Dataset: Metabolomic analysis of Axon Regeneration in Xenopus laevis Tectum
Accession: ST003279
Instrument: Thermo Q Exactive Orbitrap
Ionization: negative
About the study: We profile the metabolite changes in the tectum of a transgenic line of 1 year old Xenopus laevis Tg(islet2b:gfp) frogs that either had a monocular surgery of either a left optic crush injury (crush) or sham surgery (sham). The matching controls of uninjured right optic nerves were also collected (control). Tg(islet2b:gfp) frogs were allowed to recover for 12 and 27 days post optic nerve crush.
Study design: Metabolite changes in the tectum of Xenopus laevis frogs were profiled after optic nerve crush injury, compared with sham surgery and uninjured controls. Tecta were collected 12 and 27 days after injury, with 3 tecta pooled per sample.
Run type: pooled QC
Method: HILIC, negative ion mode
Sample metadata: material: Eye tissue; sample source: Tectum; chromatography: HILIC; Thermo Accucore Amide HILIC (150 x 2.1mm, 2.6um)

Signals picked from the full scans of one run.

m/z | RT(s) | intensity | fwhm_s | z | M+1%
305.963 | 108 | 9.4e3 | 20 | - | -
199.801 | 108 | 9.2e3 | 23 | - | -
316.948 | 108 | 8.9e3 | 10 | - | -
166.832 | 108 | 8.7e3 | 22 | - | -
177.844 | 108 | 8.4e3 | 12 | - | -
441.682 | 108 | 8.3e3 | 20 | - | -
161.849 | 108 | 8.3e3 | 8 | - | -
203.844 | 108 | 8.1e3 | 10 | - | -
161.842 | 108 | 8.1e3 | 10 | - | -
163.846 | 108 | 7.7e3 | 8 | - | -
161.875 | 108 | 7.5e3 | 10 | - | -
273.827 | 108 | 7.3e3 | 12 | - | -
443.679 | 108 | 6.9e3 | 10 | - | -
181.837 | 108 | 6.8e3 | 12 | - | -
240.902 | 108 | 6.7e3 | 8 | - | -
264.935 | 108 | 6.7e3 | 12 | - | -
143.864 | 108 | 6.7e3 | 10 | - | -
186.864 | 108 | 6.6e3 | 8 | - | -
179.840 | 108 | 6.5e3 | 24 | - | -
157.862 | 108 | 5.4e3 | 8 | - | -
179.902 | 108 | 5.1e3 | 10 | - | -
170.944 | 108 | 5.1e3 | 12 | - | -
437.688 | 108 | 5.1e3 | 12 | - | -
258.819 | 108 | 5.0e3 | 10 | - | -
172.083 | 108 | 4.9e3 | 14 | - | -
182.896 | 108 | 4.8e3 | 8 | - | -
180.878 | 108 | 4.7e3 | 16 | - | -
206.921 | 108 | 4.6e3 | 8 | - | -
116.927 | 108 | 4.4e3 | 28 | - | -
211.831 | 108 | 4.4e3 | 12 | 1 | 24
132.869 | 108 | 4.4e3 | 24 | - | -
253.827 | 108 | 4.1e3 | 8 | - | -
145.949 | 108 | 4.0e3 | 10 | - | -
190.004 | 108 | 3.9e3 | 77 | - | -
111.019 | 108 | 3.9e3 | 10 | - | -
109.998 | 108 | 3.8e3 | 10 | - | -
286.741 | 108 | 3.7e3 | 20 | - | -
199.886 | 108 | 3.6e3 | 14 | - | -
168.886 | 108 | 3.5e3 | 8 | - | -
238.932 | 108 | 3.4e3 | 8 | - | -
265.951 | 108 | 3.3e3 | 10 | - | -
332.922 | 108 | 3.2e3 | 10 | - | -
136.909 | 108 | 3.2e3 | 10 | - | -
384.936 | 108 | 3.2e3 | 10 | - | -
504.711 | 108 | 3.2e3 | 28 | - | -
188.894 | 108 | 3.2e3 | 8 | - | -
210.884 | 108 | 3.1e3 | 21 | - | -
235.077 | 108 | 2.9e3 | 19 | - | -
165.843 | 108 | 2.8e3 | 22 | - | -
248.887 | 108 | 2.7e3 | 27 | - | -
169.873 | 108 | 2.5e3 | 39 | - | -
183.834 | 108 | 2.5e3 | 33 | - | -
159.844 | 108 | 2.4e3 | 42 | - | -
372.130 | 108 | 2.4e3 | 28 | - | -
277.821 | 108 | 2.4e3 | 18 | - | -
126.880 | 108 | 2.4e3 | 21 | - | -
199.880 | 108 | 2.3e3 | 16 | - | -
204.924 | 108 | 2.3e3 | 20 | - | -
445.676 | 108 | 2.2e3 | 41 | - | -
261.813 | 108 | 2.2e3 | 39 | - | -
98.906 | 108 | 2.2e3 | 32 | - | -
133.991 | 108 | 2.2e3 | 19 | - | -
238.858 | 108 | 2.0e3 | 10 | - | -
219.845 | 108 | 2.0e3 | 39 | - | -
188.933 | 108 | 1.9e3 | 26 | - | -
179.862 | 108 | 1.9e3 | 23 | - | -
87.725 | 108 | 1.8e3 | 57 | - | -
171.870 | 108 | 1.7e3 | 60 | - | -
250.103 | 108 | 1.7e3 | 37 | - | -
165.904 | 108 | 1.3e3 | 26 | - | -
172.941 | 108 | 1.3e3 | 24 | - | -
400.910 | 108 | 1.3e3 | 12 | - | -
502.715 | 108 | 1.2e3 | 33 | - | -
82.971 | 111 | 1.6e4 | 10 | - | -
227.794 | 111 | 1.5e4 | 18 | - | -
125.899 | 111 | 1.2e4 | 20 | - | -
138.005 | 111 | 1.2e4 | 10 | - | -
112.986 | 111 | 1.1e4 | 10 | - | -
170.870 | 111 | 1.1e4 | 12 | - | -
173.084 | 111 | 1.1e4 | 12 | - | -
178.880 | 111 | 1.0e4 | 28 | - | -
244.807 | 111 | 8.8e3 | 18 | - | -
142.896 | 111 | 8.8e3 | 24 | - | -
197.889 | 111 | 8.8e3 | 10 | - | -
246.805 | 111 | 7.9e3 | 19 | - | -
125.898 | 111 | 7.4e3 | 20 | - | -
307.961 | 111 | 7.2e3 | 20 | - | -
172.867 | 111 | 6.7e3 | 10 | - | -
163.907 | 111 | 6.5e3 | 18 | - | -
197.815 | 111 | 6.1e3 | 34 | - | -
156.056 | 111 | 4.2e3 | 12 | - | -
258.916 | 111 | 4.0e3 | 12 | - | -
288.088 | 111 | 3.9e3 | 24 | - | -
312.731 | 111 | 3.4e3 | 18 | 1 | 31
309.959 | 111 | 3.4e3 | 18 | - | -
127.896 | 111 | 3.2e3 | 20 | - | -
248.803 | 111 | 2.9e3 | 14 | - | -
232.764 | 111 | 2.8e3 | 24 | - | -
146.907 | 111 | 2.8e3 | 22 | - | -
230.766 | 111 | 2.8e3 | 26 | - | -
